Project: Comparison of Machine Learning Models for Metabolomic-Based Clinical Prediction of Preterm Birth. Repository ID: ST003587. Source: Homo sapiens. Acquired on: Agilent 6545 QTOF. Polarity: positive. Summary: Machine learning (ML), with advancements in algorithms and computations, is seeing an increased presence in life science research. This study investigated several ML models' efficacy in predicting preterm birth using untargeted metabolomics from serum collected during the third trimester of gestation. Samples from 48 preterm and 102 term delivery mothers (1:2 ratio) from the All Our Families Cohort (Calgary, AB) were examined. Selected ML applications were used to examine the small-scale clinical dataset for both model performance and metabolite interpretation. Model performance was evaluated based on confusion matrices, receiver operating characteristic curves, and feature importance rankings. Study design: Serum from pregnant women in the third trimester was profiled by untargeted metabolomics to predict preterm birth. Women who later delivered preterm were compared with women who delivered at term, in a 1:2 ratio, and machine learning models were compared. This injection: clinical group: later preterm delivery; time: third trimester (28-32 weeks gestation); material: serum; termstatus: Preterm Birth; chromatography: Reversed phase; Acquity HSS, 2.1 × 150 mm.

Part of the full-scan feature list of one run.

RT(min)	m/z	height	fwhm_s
6.28	337.125	2.1e3	4
6.29	521.291	1.3e3	8
6.29	231.098	6.3e2	11
6.29	205.083	1.8e3	4
6.30	269.221	1.7e3	3
6.30	639.391	4.2e3	8
6.30	144.138	4.1e3	4
6.30	456.260	9.3e2	7
6.31	475.250	4.2e3	3
6.31	264.156	1.4e3	3
6.31	355.171	7.9e2	4
6.31	321.129	6.3e2	4
6.32	267.119	3.6e3	4
6.32	255.120	4.7e3	4
6.32	478.273	6.8e2	8
6.32	105.033	6.8e2	3
6.34	223.094	2.0e3	4
6.34	242.175	1.3e3	4
6.34	227.126	6.6e2	15
6.34	133.064	6.4e2	3
6.34	247.094	1.0e3	4
6.34	565.317	9.1e2	10
6.34	285.166	9.0e2	4
6.34	326.981	7.8e2	4
6.35	341.156	2.6e3	4
6.35	499.249	1.2e3	4
6.35	179.104	6.2e2	13
6.35	261.109	3.0e3	4
6.36	352.250	4.0e3	3
6.36	363.215	1.7e3	3
6.36	254.283	1.9e3	5
6.37	353.203	2.0e3	8
6.37	684.420	6.7e2	8
6.37	208.074	7.9e2	4
6.38	209.115	2.3e3	4
6.38	323.145	8.5e2	14
6.38	519.275	3.1e3	3
6.38	683.417	2.2e3	8
6.39	252.156	4.6e3	3
6.39	222.146	3.4e3	7
